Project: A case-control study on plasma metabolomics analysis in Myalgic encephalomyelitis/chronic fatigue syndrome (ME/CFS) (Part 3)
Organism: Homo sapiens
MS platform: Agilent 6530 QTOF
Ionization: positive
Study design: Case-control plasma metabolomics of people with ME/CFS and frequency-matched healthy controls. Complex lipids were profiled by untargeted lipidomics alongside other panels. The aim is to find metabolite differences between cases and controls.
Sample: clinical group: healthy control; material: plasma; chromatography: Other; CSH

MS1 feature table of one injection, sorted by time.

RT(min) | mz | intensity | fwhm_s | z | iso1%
3.15 | 469.360 | 4.0e3 | 2 | - | -
3.15 | 379.236 | 3.2e3 | 3 | - | -
3.15 | 600.889 | 3.0e3 | 2 | - | -
3.15 | 595.164 | 2.9e3 | 2 | - | -
3.15 | 573.928 | 2.7e3 | 16 | - | -
3.16 | 819.594 | 8.1e3 | 3 | 1 | 65
3.16 | 532.383 | 3.0e3 | 2 | - | -
3.17 | 195.122 | 7.6e3 | 60 | - | -
3.17 | 206.089 | 4.1e3 | 7 | - | -
3.17 | 699.447 | 3.2e3 | 4 | - | -
3.17 | 330.331 | 2.9e3 | 6 | - | -
3.17 | 411.334 | 2.8e3 | 4 | - | -
3.18 | 409.183 | 8.7e3 | 3 | - | -
3.18 | 464.369 | 6.0e3 | 4 | - | -
3.18 | 352.249 | 4.3e3 | 7 | - | -
3.18 | 302.146 | 3.6e3 | 7 | - | -
3.18 | 450.353 | 3.5e3 | 5 | - | -
3.18 | 128.106 | 3.4e3 | 7 | - | -
3.19 | 559.948 | 6.9e3 | 85 | - | -
3.19 | 551.928 | 6.5e3 | 53 | - | -
3.19 | 544.922 | 5.1e3 | 17 | - | -
3.19 | 496.288 | 3.5e3 | 3 | - | -
3.19 | 128.111 | 3.3e3 | 4 | - | -
3.19 | 153.135 | 3.3e3 | 11 | - | -
3.19 | 126.098 | 2.3e3 | 3 | - | -
3.20 | 788.607 | 8.5e3 | 3 | - | -
3.20 | 255.232 | 5.4e3 | 6 | - | -
3.20 | 323.193 | 3.5e3 | 4 | - | -
3.20 | 744.580 | 8.7e3 | 3 | - | -
3.21 | 924.014 | 2.8e3 | 16 | - | -
3.21 | 440.221 | 2.2e3 | 2 | - | -
3.22 | 354.343 | 4.2e3 | 2 | - | -
3.22 | 166.100 | 3.7e3 | 8 | - | -
3.22 | 411.341 | 3.2e3 | 8 | - | -
3.22 | 246.240 | 2.7e3 | 3 | - | -
3.22 | 494.414 | 2.4e3 | 5 | - | -
3.22 | 199.170 | 2.2e3 | 3 | - | -
3.22 | 138.904 | 2.2e3 | 10 | - | -
3.23 | 480.396 | 8.0e3 | 8 | 1 | 25
3.23 | 139.122 | 7.7e3 | 44 | - | -
3.23 | 701.559 | 4.9e3 | 3 | - | -
3.23 | 206.094 | 3.5e3 | 3 | - | -
3.23 | 270.025 | 3.0e3 | 3 | - | -
3.23 | 534.903 | 2.5e3 | 2 | - | -
3.23 | 587.946 | 2.5e3 | 13 | - | -
3.23 | 150.102 | 2.2e3 | 4 | - | -
3.24 | 151.095 | 4.9e3 | 9 | - | -
3.24 | 200.074 | 4.7e3 | 9 | - | -
3.24 | 331.279 | 4.4e3 | 4 | - | -
3.24 | 305.244 | 4.2e3 | 2 | - | -
3.24 | 362.333 | 3.7e3 | 3 | - | -
3.24 | 360.320 | 3.2e3 | 11 | - | -
3.24 | 465.374 | 2.9e3 | 6 | - | -
3.24 | 764.574 | 2.4e3 | 13 | - | -
3.25 | 367.267 | 8.9e3 | 11 | - | -
3.25 | 371.314 | 8.6e3 | 3 | - | -
3.25 | 656.528 | 7.7e3 | 2 | - | -
3.25 | 533.351 | 4.8e3 | 2 | - | -
3.25 | 258.098 | 3.6e3 | 8 | - | -
3.25 | 239.148 | 3.5e3 | 24 | - | -
3.25 | 562.407 | 3.3e3 | 3 | - | -
3.25 | 592.943 | 3.3e3 | 6 | - | -
3.25 | 536.911 | 3.2e3 | 16 | - | -
3.25 | 345.298 | 2.7e3 | 4 | - | -
3.25 | 579.425 | 2.5e3 | 4 | - | -
3.25 | 384.323 | 2.2e3 | 3 | - | -
3.25 | 376.341 | 8.9e3 | 12 | - | -
3.25 | 613.506 | 3.6e3 | 2 | - | -
3.25 | 430.377 | 3.3e3 | 3 | - | -
3.25 | 703.511 | 3.1e3 | 6 | 2 | 67
3.25 | 330.331 | 2.3e3 | 4 | - | -
3.26 | 612.503 | 5.4e3 | 3 | - | -
3.26 | 450.359 | 4.7e3 | 9 | - | -
3.26 | 681.499 | 4.0e3 | 2 | - | -
3.27 | 206.090 | 2.6e3 | 2 | - | -
3.28 | 458.400 | 3.2e3 | 5 | - | -
3.28 | 460.430 | 3.1e3 | 4 | - | -
3.29 | 568.382 | 3.6e3 | 3 | - | -
3.29 | 445.367 | 3.5e3 | 8 | - | -
3.29 | 615.953 | 2.7e3 | 6 | - | -
3.29 | 577.442 | 2.7e3 | 5 | - | -
3.30 | 524.445 | 4.1e3 | 3 | - | -
3.30 | 323.198 | 3.0e3 | 11 | - | -
3.30 | 560.951 | 2.4e3 | 4 | - | -
3.30 | 552.934 | 2.2e3 | 8 | - | -
3.30 | 628.193 | 7.1e3 | 2 | - | -
3.30 | 250.987 | 3.6e3 | 6 | - | -
3.30 | 593.955 | 3.0e3 | 4 | - | -
3.30 | 630.191 | 2.8e3 | 2 | - | -
3.31 | 240.228 | 6.8e3 | 12 | - | -
3.31 | 336.325 | 6.7e3 | 3 | - | -
3.31 | 546.398 | 5.7e3 | 2 | - | -
3.31 | 593.439 | 5.5e3 | 5 | - | -
3.31 | 465.383 | 2.8e3 | 7 | - | -
3.31 | 521.900 | 2.2e3 | 5 | - | -
3.32 | 144.981 | 2.8e3 | 8 | - | -
3.32 | 214.093 | 2.6e3 | 7 | - | -
3.32 | 494.415 | 2.3e3 | 5 | - | -
3.33 | 123.088 | 2.2e3 | 4 | - | -
3.34 | 302.144 | 2.8e3 | 5 | - | -
3.34 | 281.162 | 2.7e3 | 3 | - | -
3.34 | 803.540 | 2.3e3 | 9 | - | -
3.35 | 240.225 | 5.5e3 | 11 | - | -
3.35 | 791.560 | 4.9e3 | 2 | 2 | 98
3.35 | 206.089 | 3.1e3 | 4 | - | -
3.35 | 390.283 | 3.0e3 | 16 | - | -
3.35 | 198.862 | 2.4e3 | 17 | - | -
3.35 | 323.192 | 2.6e3 | 6 | - | -
3.35 | 614.409 | 2.3e3 | 8 | - | -
3.36 | 747.534 | 7.8e3 | 3 | 2 | 103
3.36 | 350.303 | 6.9e3 | 5 | - | -
3.36 | 769.548 | 6.0e3 | 2 | 2 | 67
3.36 | 383.325 | 2.3e3 | 4 | - | -
3.37 | 381.294 | 4.9e3 | 3 | - | -
3.37 | 153.136 | 3.1e3 | 9 | - | -
3.37 | 606.471 | 2.7e3 | 3 | - | -
3.37 | 518.886 | 2.4e3 | 5 | - | -
3.38 | 606.972 | 5.2e3 | 25 | - | -
3.38 | 200.075 | 3.5e3 | 8 | - | -
3.38 | 166.101 | 3.1e3 | 4 | - | -
3.38 | 505.394 | 2.5e3 | 5 | - | -
3.39 | 440.217 | 4.1e3 | 11 | - | -
3.40 | 236.168 | 7.1e3 | 4 | 1 | 27
3.40 | 552.927 | 2.4e3 | 10 | - | -
3.40 | 377.344 | 2.2e3 | 7 | - | -
3.40 | 228.105 | 3.6e3 | 16 | - | -
3.41 | 276.198 | 2.5e3 | 12 | - | -
3.41 | 140.904 | 2.3e3 | 8 | - | -
3.41 | 1301.927 | 2.2e3 | 2 | - | -
3.42 | 178.122 | 4.4e3 | 17 | - | -
3.42 | 302.147 | 2.8e3 | 7 | - | -
3.42 | 750.574 | 2.3e3 | 4 | - | -
3.42 | 256.821 | 2.2e3 | 17 | - | -
3.43 | 167.033 | 5.7e3 | 3 | - | -
3.43 | 1256.898 | 4.9e3 | 3 | 1 | 63
3.43 | 283.262 | 3.4e3 | 5 | - | -
3.44 | 691.415 | 7.4e3 | 4 | - | -
3.44 | 449.338 | 4.4e3 | 3 | - | -
3.44 | 429.241 | 4.3e3 | 3 | - | -
3.44 | 459.317 | 2.6e3 | 3 | - | -
3.45 | 242.121 | 4.4e3 | 11 | - | -
3.45 | 545.927 | 3.2e3 | 15 | - | -
3.46 | 1168.850 | 6.7e3 | 3 | 1 | 54
3.46 | 214.088 | 3.1e3 | 8 | - | -
3.46 | 614.414 | 2.7e3 | 4 | - | -
3.47 | 458.416 | 5.0e3 | 3 | 1 | 41
3.47 | 272.265 | 3.6e3 | 18 | - | -
3.47 | 440.221 | 3.0e3 | 3 | - | -
3.47 | 128.107 | 2.9e3 | 13 | - | -
3.47 | 572.934 | 2.8e3 | 2 | - | -
3.48 | 372.314 | 2.1e3 | 4 | - | -
3.49 | 550.416 | 6.9e3 | 3 | - | -
3.50 | 566.944 | 4.7e3 | 60 | - | -
3.50 | 350.300 | 4.5e3 | 5 | - | -
3.50 | 615.447 | 3.9e3 | 3 | - | -
3.50 | 138.123 | 3.7e3 | 6 | - | -
3.50 | 520.885 | 2.7e3 | 6 | - | -
3.50 | 214.092 | 2.5e3 | 4 | - | -
3.50 | 162.119 | 2.5e3 | 4 | - | -
3.50 | 267.255 | 5.1e3 | 22 | - | -
3.50 | 414.262 | 4.0e3 | 5 | - | -
3.50 | 242.124 | 3.4e3 | 2 | - | -
3.50 | 239.150 | 3.3e3 | 13 | - | -
3.51 | 426.200 | 4.3e3 | 4 | - | -
3.51 | 258.099 | 4.0e3 | 9 | - | -
3.51 | 323.197 | 3.8e3 | 5 | - | -
3.51 | 411.337 | 2.4e3 | 15 | - | -
3.51 | 140.082 | 2.1e3 | 2 | - | -
3.52 | 453.228 | 6.3e3 | 20 | - | -
3.52 | 383.327 | 3.9e3 | 4 | - | -
3.52 | 205.190 | 3.4e3 | 5 | - | -
3.52 | 390.354 | 3.0e3 | 3 | - | -
3.52 | 242.225 | 3.0e3 | 14 | - | -
3.53 | 228.208 | 6.7e3 | 26 | - | -
3.53 | 506.400 | 4.9e3 | 3 | - | -
3.53 | 269.248 | 3.0e3 | 23 | - | -
3.53 | 373.328 | 2.8e3 | 2 | - | -
3.53 | 750.562 | 2.6e3 | 8 | - | -
3.54 | 545.937 | 3.8e3 | 5 | - | -
3.54 | 258.097 | 3.5e3 | 7 | - | -
3.54 | 219.205 | 2.1e3 | 4 | - | -
3.55 | 465.384 | 2.5e3 | 6 | - | -
3.55 | 242.121 | 4.1e3 | 6 | - | -
3.55 | 496.481 | 3.7e3 | 2 | - | -
3.55 | 426.205 | 3.5e3 | 4 | - | -
3.55 | 153.132 | 3.4e3 | 10 | - | -
3.55 | 302.147 | 3.1e3 | 3 | - | -
3.57 | 166.100 | 4.2e3 | 22 | - | -
3.57 | 283.260 | 3.8e3 | 4 | - | -
3.57 | 536.917 | 2.8e3 | 5 | - | -
3.57 | 352.106 | 2.7e3 | 3 | - | -
3.57 | 614.414 | 2.3e3 | 6 | - | -
3.57 | 128.109 | 2.3e3 | 4 | - | -
3.58 | 230.139 | 5.7e3 | 54 | - | -
3.58 | 197.176 | 5.3e3 | 31 | - | -
3.58 | 451.459 | 4.0e3 | 2 | - | -
3.58 | 693.531 | 3.2e3 | 4 | - | -
3.59 | 364.356 | 6.2e3 | 4 | - | -
3.59 | 250.987 | 4.3e3 | 32 | - | -
3.59 | 440.215 | 3.3e3 | 12 | - | -
